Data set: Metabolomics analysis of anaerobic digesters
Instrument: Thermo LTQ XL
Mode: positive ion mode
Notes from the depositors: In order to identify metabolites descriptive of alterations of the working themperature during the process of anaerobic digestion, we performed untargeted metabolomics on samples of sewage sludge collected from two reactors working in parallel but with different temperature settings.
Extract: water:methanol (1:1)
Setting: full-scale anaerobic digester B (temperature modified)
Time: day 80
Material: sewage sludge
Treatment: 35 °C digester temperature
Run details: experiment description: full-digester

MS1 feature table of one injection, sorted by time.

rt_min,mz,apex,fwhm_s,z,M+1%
9.16,275.109,1.1e4,13,-,-
9.18,204.141,2.1e4,5,-,-
9.18,643.406,2.0e4,14,-,-
9.18,162.148,1.7e4,13,-,-
9.18,354.941,1.3e4,4,-,-
9.18,398.002,1.2e4,61,-,-
9.18,247.166,1.2e4,19,-,-
9.18,607.377,1.2e4,15,-,-
9.19,140.001,2.0e5,79,-,-
9.19,319.136,1.7e4,12,-,-
9.19,348.052,1.6e4,14,-,-
9.19,653.870,1.5e4,9,2,57
9.19,617.842,1.1e4,15,-,-
9.19,167.964,9.7e3,28,-,-
9.19,114.892,8.5e3,8,-,-
9.19,179.035,8.3e3,11,-,-
9.21,158.996,7.8e4,24,-,-
9.21,120.966,7.0e4,26,-,-
9.21,153.090,3.8e4,20,-,-
9.21,345.169,1.3e4,5,-,-
9.21,419.276,1.3e4,71,-,-
9.21,86.096,8.2e3,5,-,-
9.22,117.113,8.0e4,20,-,-
9.22,199.039,3.2e4,70,-,-
9.22,155.087,1.6e4,18,-,-
9.22,288.119,1.3e4,4,-,-
9.22,241.049,1.2e4,59,-,-
9.22,406.202,9.1e3,40,-,-
9.22,399.998,8.7e3,13,-,-
9.22,197.059,7.8e3,12,-,-
9.24,203.138,4.0e4,9,-,-
9.24,571.219,1.0e4,7,-,-
9.24,144.982,8.1e3,9,-,-
9.24,131.162,7.8e3,7,-,-
9.25,286.120,3.0e4,18,-,-
9.25,335.110,1.3e4,20,-,-
9.27,150.058,1.9e4,9,-,-
9.27,411.321,1.2e4,24,-,-
9.27,687.431,7.3e3,6,-,-
9.28,164.106,3.3e4,4,-,-
9.28,112.896,1.8e4,16,-,-
9.28,391.284,9.9e3,27,-,-
9.28,359.229,8.2e3,27,-,-
9.30,60.044,3.2e5,6,-,-
9.30,629.390,1.4e4,13,-,-
9.30,81.044,8.6e3,23,-,-
9.30,141.005,8.3e3,21,-,-
9.30,208.990,7.3e3,10,-,-
9.31,325.072,3.9e4,12,-,-
9.31,180.978,3.7e4,45,-,-
9.31,201.026,3.0e4,25,-,-
9.31,286.128,1.1e4,16,-,-
9.31,60.349,1.1e4,56,-,-
9.31,286.098,1.0e4,13,-,-
9.31,194.680,8.6e3,55,-,-
9.31,184.045,7.6e3,7,-,-
9.33,179.048,6.1e4,17,-,-
9.33,326.066,2.8e4,16,-,-
9.33,379.136,1.6e4,11,-,-
9.33,289.113,1.6e4,5,-,-
9.33,96.921,1.4e4,64,-,-
9.33,77.071,9.2e3,20,-,-
9.33,285.973,8.3e3,6,-,-
9.34,665.419,1.3e4,30,2,68
9.36,286.121,3.0e4,13,-,-
9.36,112.895,1.7e4,39,-,-
9.36,222.005,1.5e4,34,-,-
9.36,324.062,1.0e4,8,-,-
9.36,269.100,7.9e3,13,-,-
9.37,675.885,1.3e4,13,-,-
9.37,363.162,1.3e4,13,-,-
9.37,523.302,1.1e4,26,-,-
9.37,217.004,1.1e4,16,-,-
9.39,304.063,2.4e4,13,-,-
9.39,629.891,1.0e4,10,-,-
9.42,218.033,3.8e4,39,-,-
9.42,117.113,3.0e4,15,-,-
9.42,243.287,7.7e3,19,-,-
9.42,324.060,7.4e3,7,-,-
9.43,60.044,3.5e5,7,-,-
9.43,287.036,8.5e4,14,-,-
9.43,170.128,8.5e4,24,-,-
9.43,286.108,3.8e4,10,-,-
9.43,256.973,1.9e4,19,-,-
9.43,294.929,1.6e4,30,-,-
9.43,338.967,1.2e4,23,-,-
9.45,192.141,8.5e4,60,-,-
9.45,196.952,8.4e4,47,-,-
9.45,219.133,2.1e4,15,-,-
9.45,114.091,1.8e4,60,-,-
9.45,324.992,1.5e4,18,-,-
9.45,382.028,1.0e4,6,-,-
9.45,305.087,1.0e4,11,-,-
9.45,698.399,9.9e3,11,-,-
9.45,65.019,9.4e3,17,-,-
9.46,286.106,4.0e4,21,-,-
9.46,326.066,3.4e4,30,-,-
9.46,223.074,2.0e4,19,-,-
9.46,286.127,1.3e4,9,-,-
9.46,435.249,1.3e4,23,-,-
9.48,240.999,1.6e4,11,-,-
9.49,60.044,3.2e5,4,-,-
9.49,219.017,8.8e4,50,-,-
9.49,297.991,1.9e4,42,-,-
9.49,423.162,1.7e4,7,-,-
9.49,278.955,1.6e4,23,-,-
9.49,256.939,1.3e4,31,-,-
9.49,98.975,1.2e4,15,-,-
9.49,256.964,1.2e4,43,-,-
9.49,407.188,1.0e4,13,-,-
9.51,123.091,2.1e5,9,-,-
9.51,136.940,1.6e5,31,-,-
9.51,309.098,1.9e4,18,-,-
9.51,701.493,1.1e4,7,-,-
9.51,315.031,1.1e4,16,-,-
9.51,697.897,8.4e3,19,-,-
9.52,104.992,2.6e4,33,-,-
9.52,288.116,2.3e4,19,-,-
9.52,316.985,1.7e4,13,-,-
9.52,146.165,1.1e4,16,-,-
9.52,184.045,9.4e3,17,-,-
9.52,391.284,9.2e3,23,-,-
9.52,114.893,8.7e3,15,-,-
9.54,286.107,5.1e4,12,-,-
9.54,364.284,1.6e4,10,-,-
9.54,220.075,1.2e4,16,-,-
9.55,219.134,2.2e4,10,-,-
9.55,430.302,2.0e4,9,-,-
9.55,270.093,8.3e3,9,-,-
9.55,60.057,7.6e3,11,-,-
9.57,74.096,1.5e5,30,-,-
9.57,222.005,1.7e4,12,-,-
9.58,130.159,1.3e5,38,-,-
9.58,467.188,1.1e4,15,-,-
9.60,203.139,4.0e4,13,-,-
9.60,112.895,1.7e4,12,-,-
9.60,354.941,1.2e4,25,-,-
9.60,709.444,8.9e3,9,-,-
9.60,193.142,8.7e3,23,-,-
9.60,151.096,8.3e3,19,-,-
9.61,165.109,1.6e5,21,-,-
9.61,138.938,1.9e4,39,-,-
9.61,243.287,1.0e4,6,-,-
9.63,60.044,3.3e5,15,-,-
9.63,178.125,3.7e4,51,-,-
9.63,81.988,3.5e4,17,-,-
9.63,158.012,3.0e4,67,-,-
9.63,222.152,1.3e4,29,-,-
9.63,145.108,1.3e4,8,-,-
9.63,719.910,1.1e4,21,2,61
9.63,687.430,1.1e4,6,-,-
9.63,269.099,9.9e3,15,-,-
9.63,274.176,9.3e3,14,-,-
9.63,730.374,8.1e3,5,-,-
9.64,123.091,2.2e5,27,-,-
9.64,158.996,7.1e4,28,-,-
9.64,204.016,1.3e4,15,-,-
9.64,370.295,9.5e3,19,-,-
9.66,370.014,2.8e4,17,-,-
9.66,277.104,7.5e3,9,-,-
9.67,332.058,3.0e5,16,1,9
9.67,305.047,1.0e5,20,1,6
9.67,322.073,6.4e4,19,-,-
9.67,164.107,5.2e4,6,-,-
9.67,204.141,2.5e4,47,-,-
9.67,364.091,1.7e4,21,-,-
9.67,523.301,1.5e4,16,-,-
9.67,166.113,1.2e4,22,-,-
9.67,104.107,1.2e4,45,-,-
9.69,64.015,3.5e5,7,-,-
9.69,354.040,1.2e4,15,-,-
9.69,299.036,9.3e3,14,-,-
9.69,98.975,8.6e3,9,-,-
9.70,349.084,3.4e4,16,-,-
9.70,268.097,2.6e4,8,-,-
9.70,343.003,2.0e4,20,-,-
9.70,260.160,1.3e4,14,-,-
9.70,77.071,1.0e4,15,-,-
9.70,144.982,7.9e3,13,-,-
9.73,164.106,4.1e4,7,-,-
9.73,316.063,2.4e4,17,-,-
9.74,118.086,2.8e5,10,-,-
9.74,508.325,9.5e3,11,-,-
9.76,88.075,1.3e5,83,-,-
9.76,309.098,2.1e4,17,-,-
9.76,112.895,9.6e3,16,-,-
9.77,324.076,1.2e4,5,-,-
9.77,72.080,9.4e3,7,-,-
9.77,493.650,8.6e3,7,-,-
9.77,701.493,7.6e3,5,-,-
9.79,74.096,1.4e5,13,-,-
9.79,326.067,4.0e4,21,-,-
9.79,310.091,1.5e4,12,-,-
9.80,384.081,2.2e4,44,-,-
9.80,479.276,1.9e4,17,-,-
9.80,324.062,1.4e4,6,-,-
9.80,286.101,1.4e4,8,-,-
9.80,204.994,9.5e3,15,-,-
9.80,214.083,8.3e3,18,-,-
9.80,153.090,7.5e3,7,-,-
